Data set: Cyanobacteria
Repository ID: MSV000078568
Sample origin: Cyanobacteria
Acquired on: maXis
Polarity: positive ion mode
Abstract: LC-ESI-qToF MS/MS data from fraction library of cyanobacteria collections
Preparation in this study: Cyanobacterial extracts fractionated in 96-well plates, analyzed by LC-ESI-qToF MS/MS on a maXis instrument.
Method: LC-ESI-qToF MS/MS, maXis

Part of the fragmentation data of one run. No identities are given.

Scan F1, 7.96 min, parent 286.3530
132.0374 80
183.1114 100
220.9350 98
263.9050 93
284.2867 91
284.3277 84

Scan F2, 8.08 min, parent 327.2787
99.0136 35
111.1136 25
137.9916 37
176.1156 32
242.0746 33
260.9229 37
267.2618 35
282.9027 31
285.2695 23
289.1327 28
289.2308 39
294.1832 35
296.2041 47
298.1940 36
304.9123 29
307.6743 32
313.7220 35
325.2076 37
325.2434 50
325.2730 100

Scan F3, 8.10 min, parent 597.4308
147.1125 89
218.0190 83
226.8968 83
226.9513 76
233.1750 94
263.1322 89
264.8725 76
291.1632 65
292.2271 65
294.2070 100
297.2393 67
311.2909 67
435.2614 76
443.0143 74
444.8509 93
460.8207 67
467.2900 67
470.8460 67
484.0568 76
491.0615 67
519.2567 80
521.7540 83
525.4016 78
528.8641 69
558.0402 78
581.5159 83
594.4247 85
595.3906 89

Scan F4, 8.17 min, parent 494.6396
133.0824 25
216.1047 28
226.9499 60
244.9913 26
288.9168 100
316.2850 20
366.3075 31
383.2416 26
403.8265 24
433.1100 24
433.2633 23
443.1660 26
453.3162 28

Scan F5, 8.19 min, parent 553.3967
135.0596 84
190.0214 71
214.9244 96
215.0674 64
220.9264 86
222.8385 80
259.9213 64
260.0882 68
277.1054 68
284.8514 68
348.8246 100
353.0973 64
436.9704 68
441.1865 86
470.9721 63
479.3308 55
483.8257 87
524.8326 68
536.4817 63
542.3797 64
550.6098 73
551.2620 86
553.3940 68

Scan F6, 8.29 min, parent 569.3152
158.9534 52
214.1528 88
226.9480 100
263.1248 58
279.2409 57
362.9210 54
411.2730 78
412.8405 54
412.8729 76
435.8623 85
439.2510 52
452.9751 76
500.3831 64
501.3763 61
501.7597 67
509.8790 55
532.4720 57
541.3444 78
551.8225 57
553.2259 60
556.3056 52
567.3107 43
567.4152 43
567.6567 54

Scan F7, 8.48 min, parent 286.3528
121.0964 33
123.1174 36
159.1138 36
170.0086 29
220.9308 100
225.0282 28
235.1039 36
248.8825 31
268.2922 39
283.1050 29
284.2245 33
284.2881 80

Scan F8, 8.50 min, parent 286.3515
95.0854 37
130.1171 41
189.0415 30
207.1314 29
220.9324 55
227.8978 30
247.9043 38
266.2852 29
268.3025 30
284.3011 100

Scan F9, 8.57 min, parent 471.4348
141.1640 65
155.1744 81
167.1325 70
167.1531 89
188.0626 63
197.2189 84
208.9853 77
210.1146 96
226.9577 84
232.1257 77
238.2266 67
312.1777 68
313.8995 82
314.8311 89
330.7304 96
345.2773 67
348.9258 81
360.2166 68
391.2726 82
396.4705 77
405.4447 67
407.7361 68
416.6982 86
419.2330 100
433.1359 86
433.4548 67
456.9091 70
469.3176 84

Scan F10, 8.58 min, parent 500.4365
158.9632 68
226.9468 46
231.8953 60
239.1521 82
243.1108 69
289.7399 71
309.2694 100
320.8557 72
346.7729 66
359.2012 74
435.6578 63
436.3393 65
477.0262 77
497.3371 57
497.5812 63

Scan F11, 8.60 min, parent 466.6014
53.9874 46
100.0802 42
134.0809 48
199.1715 39
214.2453 42
242.2828 81
274.2310 44
326.9154 44
382.9982 40
393.8352 45
430.2739 44
445.1462 51
445.8225 39
447.2102 52
449.3806 100
450.3857 43
451.3916 47
464.2334 47

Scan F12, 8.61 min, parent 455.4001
112.9909 62
222.8477 47
230.9293 46
283.1312 54
288.9203 54
302.8420 43
309.2831 100
360.2388 57
405.4162 43
413.2841 57
419.6891 51
453.3050 44
453.3503 46
453.7828 37

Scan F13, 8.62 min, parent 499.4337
131.0815 30
158.9660 35
186.7822 28
214.9162 32
226.9506 100
251.1985 30
284.2680 32
291.1577 29
309.2763 20
360.8976 29
362.9225 27
380.2502 39
435.8117 36
457.3145 22
478.3357 33
495.5663 24
496.5735 22
496.8004 35
497.3412 35

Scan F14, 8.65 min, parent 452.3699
184.8804 98
234.9727 80
239.1430 98
271.9326 93
279.9094 100
283.2635 67
321.2268 64
325.1624 64
329.8661 73
381.2949 64
383.2872 69
388.9341 85
391.1233 98
391.2808 89
391.7336 89
396.1339 93
401.1765 80
450.3182 84

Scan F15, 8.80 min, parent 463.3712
107.9691 66
138.9387 100
166.0824 87
185.0243 79
214.9197 77
240.1202 70
242.2820 79
335.0342 66
366.2159 75
378.8553 100
391.8606 94
410.6924 79
425.1432 87
436.4196 85
447.3173 70
461.2898 81
461.3411 91

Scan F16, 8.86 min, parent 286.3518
199.1497 4
220.9342 7
247.1371 4
269.2958 5
284.2940 100

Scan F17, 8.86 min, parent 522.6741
135.0047 78
184.8873 51
235.1348 91
243.1238 80
248.8734 85
268.2925 67
292.1541 78
308.2945 65
328.0294 73
356.8824 71
362.9232 65
363.7805 69
369.1792 71
374.0938 100
446.9846 64
466.9017 67
520.5826 53
522.6807 71

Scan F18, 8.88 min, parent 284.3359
69.0838 54
97.0064 59
115.0610 65
116.1052 78
135.1108 62
143.1073 71
143.8654 54
147.0047 57
152.8430 71
176.1745 100
211.2182 71
214.9163 68
228.2279 66
233.9548 59
242.2522 74
243.2445 54
265.1719 60
265.2432 60
268.3052 62
281.0993 54
282.2656 79

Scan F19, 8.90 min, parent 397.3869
147.0819 72
169.0032 69
174.0755 79
189.0001 74
194.9394 95
263.1631 71
264.0804 66
300.9200 64
303.8478 100
306.9222 83
312.9837 86
325.8688 50
327.2256 78
329.1256 66
332.9821 76
335.8718 88
338.2211 74
349.1863 78
353.8766 64
357.1394 64
367.9178 67
382.9133 76
395.2509 78

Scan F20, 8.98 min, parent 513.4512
225.8617 30
226.9480 100
227.9542 40
236.9658 30
242.9278 31
243.9339 36
276.8543 29
278.0544 31
294.9290 36
321.2648 31
358.8958 29
371.8945 31
400.9969 32
401.2440 40
410.1993 31
432.8916 40
446.2476 30
452.4067 40
453.1774 36
453.7792 29
460.8312 47
465.2414 23
465.9808 30
470.4422 30
471.8375 39
511.3170 37
511.5491 23
511.8211 34

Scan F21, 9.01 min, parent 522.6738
195.1725 49
197.7948 54
220.9237 41
243.1199 100
245.1566 40
251.9273 41
290.9977 36
296.2528 41
310.2841 75
327.1494 43
332.9232 37
350.8313 50
377.2517 46
381.2896 38
382.3208 43
409.2360 46
420.2396 41
423.3434 31
443.1329 39
444.2606 58
465.3789 45
475.2708 34
519.8208 47
520.5901 67

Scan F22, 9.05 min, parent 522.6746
184.8917 56
214.9165 50
218.9115 50
219.1648 53
239.1432 51
252.1903 47
310.2823 100
320.8559 60
341.2367 56
355.0122 49
367.2198 46
381.3108 46
382.8435 45
408.9272 62
410.8613 55
440.6743 49
447.2831 49
477.2444 62
488.4262 64
504.9787 46
520.2761 62
520.4070 50
521.1708 64

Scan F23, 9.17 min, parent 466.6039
214.2480 41
242.2743 100
254.0447 35
297.3085 38
306.8411 36
332.8249 67
335.2109 35
352.6748 35
352.7982 34
364.3333 42
370.2374 43
413.8745 43
416.2545 58
419.8422 40
422.6947 37
433.2715 37
433.4248 52
454.6943 41
463.2942 42
464.3017 33
464.5073 36

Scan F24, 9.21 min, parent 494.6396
140.0640 40
158.9678 33
161.0775 31
226.9533 37
228.1431 34
242.2807 76
243.2865 47
245.8113 38
257.2556 44
270.0416 34
270.2346 34
288.9208 100
312.1631 36
328.8685 36
339.0663 38
362.9255 38
381.2886 41
382.3102 42
408.7809 31
410.8235 31
414.3485 41
447.4583 40
455.4503 37
468.4621 30
489.3926 34
492.2983 34
492.4136 30
493.1332 31

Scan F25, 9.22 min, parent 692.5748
158.9628 48
220.9338 100
286.9918 68
308.8910 51
311.2179 44
329.8581 61
354.9435 62
381.3018 54
386.2375 38
389.2040 52
410.2711 49
418.8575 46
420.8883 57
421.8770 44
422.3308 54
448.4734 67
472.9093 62
545.3736 61
617.2573 46
658.6415 48
688.8231 44
690.0825 58

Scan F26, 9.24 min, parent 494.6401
129.1423 34
135.0479 30
215.0730 31
226.9479 33
239.0590 26
240.2667 29
242.2798 30
243.2870 30
253.2426 26
270.3116 78
271.1444 28
288.9191 100
289.9049 34
308.8416 26
362.9316 36
367.1913 37
381.2996 29
384.3111 27
385.2337 51
386.2372 30
396.1364 43
404.8225 26
451.8043 30
469.1163 28
478.1163 35
480.5433 33
485.5647 31
490.7974 35

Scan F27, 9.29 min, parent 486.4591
191.8695 79
218.8990 47
226.9453 51
230.1133 88
250.1015 67
270.3163 51
288.8897 65
291.2318 52
306.8900 49
350.8981 53
374.1885 49
402.2564 60
407.9243 49
439.3201 52
443.2625 47
449.8315 47
483.3565 47
484.3660 100

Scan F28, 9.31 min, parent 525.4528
99.0396 8
184.8855 14
189.0133 7
211.1454 8
226.9544 8
243.1198 8
262.9172 7
264.1320 9
264.8700 8
276.9267 7
288.9337 9
310.3199 9
338.8758 7
363.9804 10
392.9193 8
412.8471 8
419.4280 9
428.0062 7
431.1742 9
435.0633 9
438.9991 8
453.6895 9
487.3697 9
506.4764 7
522.5941 100
523.3631 10
523.5964 37
525.4572 11

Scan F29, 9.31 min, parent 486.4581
126.0314 30
133.0940 32
221.1367 32
233.9361 26
269.9240 25
286.0486 30
289.9224 29
294.7953 36
323.2197 26
341.2393 28
386.2415 35
419.1631 27
443.2695 31
446.3099 35
463.1918 26
463.8002 26
465.1642 39
465.2157 34
483.3696 77
484.3642 100
484.9299 39

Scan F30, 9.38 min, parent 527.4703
141.0693 14
158.9604 12
187.7951 12
217.9403 11
220.9297 10
226.9501 12
275.1644 12
288.9168 10
298.2464 10
320.8690 12
388.3332 10
388.8473 12
400.2874 13
402.9652 16
414.2597 14
432.7047 10
452.8169 10
456.8448 12
458.8547 12
461.2837 12
478.8400 12
518.0754 11
524.3564 18
524.5323 10
524.5953 27
524.8635 16
525.3740 100
525.8207 16

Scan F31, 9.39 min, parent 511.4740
123.1172 21
130.0420 19
174.9348 19
182.8992 21
185.1373 21
212.9510 24
226.9395 21
242.9213 19
242.9834 26
298.9170 24
313.2648 22
394.7798 19
408.7812 21
461.6770 23
466.2939 23
470.0748 28
482.8025 21
489.8201 25
495.3997 19
508.4807 21
508.5778 100
509.3831 25
509.5795 13

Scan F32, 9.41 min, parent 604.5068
264.8510 48
288.9309 64
311.2993 41
329.0135 38
329.8624 40
332.8585 45
373.1583 47
411.0382 38
430.9188 49
432.2956 48
455.0903 48
466.8753 48
474.7862 46
558.1227 45
582.3972 58
601.4362 100
602.4085 41

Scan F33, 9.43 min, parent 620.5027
149.0529 42
219.1849 49
254.1434 43
258.0704 37
262.8400 45
263.1240 79
264.1225 38
305.1705 39
353.8199 39
362.9221 49
394.8273 39
414.8514 42
418.8660 47
450.8203 58
485.2589 44
488.8605 38
524.5598 37
524.7695 38
525.7821 65
532.7873 40
536.7268 50
540.8891 37
550.7648 42
617.4188 56
617.9276 100
618.4218 63
618.5464 75
618.9301 41

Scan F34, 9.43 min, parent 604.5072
170.1225 75
197.0790 72
200.1614 79
221.1191 70
226.9575 75
242.8376 81
253.8707 70
264.9187 70
317.1410 100
324.8856 96
330.2453 96
381.2982 77
445.2261 68
453.2194 77
468.7860 70
470.3511 66
494.2790 81
507.3595 68
534.3135 89
601.4304 83

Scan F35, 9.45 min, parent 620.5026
121.0611 51
193.0928 56
201.1114 81
226.9514 58
227.9618 72
238.9241 54
294.9252 71
301.2889 53
339.8878 68
367.2264 58
377.9052 56
417.9417 86
453.2912 53
486.9568 61
487.8883 86
488.7811 57
500.7955 67
528.8072 65
549.3409 67
551.3646 56
575.7443 54
595.2516 65
609.9074 56
617.4186 100
617.9031 54
618.4218 65
618.4717 78
618.7072 69

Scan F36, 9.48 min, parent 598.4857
179.1239 73
195.1143 56
225.0458 56
226.9484 57
238.9089 68
254.9818 56
266.8789 68
285.2215 84
300.0261 63
337.7780 62
362.9207 60
383.8558 62
431.9063 63
498.9010 44
499.8966 67
532.7507 83
550.7551 59
551.8022 60
556.8675 57
587.4023 57
587.9282 59
595.3249 62
595.3625 59
595.9514 57
598.4860 100

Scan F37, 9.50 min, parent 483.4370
48.9057 27
121.0983 25
199.0932 20
221.2285 27
238.8718 21
253.1418 20
280.1587 22
299.2784 26
338.8906 29
442.3206 33
459.8102 22
464.7567 25
480.5507 55
481.3456 100
481.5511 49

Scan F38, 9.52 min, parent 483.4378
255.7642 23
305.1950 19
317.0596 24
325.3057 21
332.3864 22
369.2088 20
385.2279 21
386.9699 24
405.4126 25
407.1054 30
416.4909 23
428.2168 19
432.3533 27
448.0654 20
457.0110 21
465.5168 21
480.3266 23
480.4986 20
480.5486 100
481.3498 39
481.4071 21
481.5132 17
481.5482 45

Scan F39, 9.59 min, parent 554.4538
117.0721 29
158.9606 30
166.0845 32
189.0191 37
231.1202 32
280.8790 33
352.8813 32
371.1733 31
380.8013 29
416.8567 27
417.2469 49
418.8583 26
419.1597 39
440.2308 36
444.2528 33
495.5014 29
507.1180 26
535.5154 43
543.3795 31
546.5884 32
550.7326 26
551.3329 27
551.6263 47
551.8864 100
552.3414 31
552.3997 29
552.5135 32
552.6211 26

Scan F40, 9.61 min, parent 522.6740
163.1100 47
178.1134 57
184.8845 46
194.0263 48
210.9608 56
236.1272 48
238.9030 49
241.1414 57
254.0962 42
270.3171 100
296.8360 49
320.8608 74
351.8578 53
383.8680 60
384.4687 56
385.8826 45
387.1346 48
388.9537 49
408.7632 46
453.8643 51
465.6546 47
486.7689 52
486.9929 48
496.8094 44
516.3292 53
519.3495 43
520.3028 60
520.5743 96

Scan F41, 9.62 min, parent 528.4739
158.9611 36
208.9538 45
218.9201 43
304.9485 44
309.9034 55
450.9266 51
452.7922 56
483.8840 46
498.7809 48
523.9445 36
524.5879 62
525.2354 50
525.3338 70
525.3837 100
526.3309 49
526.3829 35
526.8284 48

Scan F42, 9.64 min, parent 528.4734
145.0756 83
158.9554 63
177.0841 83
186.8799 91
220.9327 59
226.9484 66
243.1199 70
252.8696 66
259.0144 100
274.9335 73
275.2010 47
329.8909 64
336.7618 61
346.7874 71
350.8836 73
458.3945 59
466.8357 86
510.7137 63
521.3649 76
521.8558 80
526.3270 83
526.3755 83

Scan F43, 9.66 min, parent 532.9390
162.9422 52
187.0215 46
218.9141 46
226.9521 100
227.9512 53
232.1288 59
243.9432 52
254.0580 49
254.1436 57
277.8685 54
349.0001 58
366.8913 47
382.3329 51
401.6866 49
411.3730 43
466.9823 58
486.6896 57
487.8274 45
505.0986 48
521.3591 95
521.8642 47
523.3621 51
525.2898 46
529.3663 87
529.3968 98
530.3329 53
530.4429 55
531.3818 81

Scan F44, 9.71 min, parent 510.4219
134.9998 12
158.9580 11
162.9041 11
226.9515 12
288.9173 11
305.1777 11
306.8905 14
319.1575 11
327.2253 12
333.1852 12
336.2546 11
371.2039 11
440.7905 13
444.8570 12
449.7986 11
456.0926 19
467.4770 11
486.2375 11
486.8345 11
490.5168 13
499.3675 20
506.3047 11
507.4310 12
507.5034 15
507.8563 15
508.2962 11
508.3640 19
508.5797 100

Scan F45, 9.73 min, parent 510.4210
133.0850 11
150.1313 12
158.9604 10
177.1145 15
226.9528 19
242.9209 10
306.8907 12
317.7545 12
325.2374 13
336.8094 11
341.0779 10
359.2690 13
373.2157 15
397.8822 13
439.1602 14
453.7790 15
469.2901 11
479.7596 10
489.8204 13
499.3539 12
500.8849 11
501.5622 10
507.3646 15
507.4314 26
507.4852 12
508.4429 12
508.5783 100
508.8625 11

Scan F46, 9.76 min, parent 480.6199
158.9604 72
220.9298 72
226.9456 58
239.9035 72
254.2768 63
288.9205 72
301.2097 67
332.9453 67
455.5060 67
463.1451 58
463.4964 100

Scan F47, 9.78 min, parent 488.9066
235.1251 72
259.1365 72
267.2727 100
288.9214 80
315.8172 92
333.8141 86
355.2218 72
355.2480 72
440.8420 74
453.7974 90
468.4415 70
477.2438 72
477.8352 74
477.8657 88
486.8698 96
487.2431 88
487.3350 68
487.3865 84

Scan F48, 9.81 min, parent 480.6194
281.1526 22
347.0140 29
365.1819 23
380.0911 24
382.6873 27
413.2686 38
423.4040 28
432.8048 26
441.3192 28
442.2962 24
454.1101 29
475.3111 31
477.3161 49
477.4047 22
478.2400 22
478.3185 100

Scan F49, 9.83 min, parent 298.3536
184.8825 66
188.9753 50
228.8712 49
252.8729 100
280.6988 99

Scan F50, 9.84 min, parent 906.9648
158.9647 86
162.1251 39
216.9192 40
226.9522 100
280.8889 37
288.1532 33
295.9449 34
303.0778 34
359.1370 36
453.8554 48
512.2127 37
518.8008 38
552.3916 41
559.2277 40
560.8903 48
566.8997 39
568.3621 51
632.8565 33
661.1476 40
734.8380 38
743.7720 37
787.2067 46
815.7827 34
828.7428 38
832.6260 38
861.8207 40
864.5864 33
903.5681 62

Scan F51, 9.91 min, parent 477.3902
52.0313 30
125.0592 66
137.0608 35
153.0520 46
158.1109 35
167.1221 42
240.2673 43
242.2847 19
251.1162 28
256.3055 29
351.6968 46
417.3093 43
430.9141 28
444.3195 32
460.4378 35
461.0786 28
474.8376 29
475.3205 100
475.3625 30
475.4556 24
477.3867 34
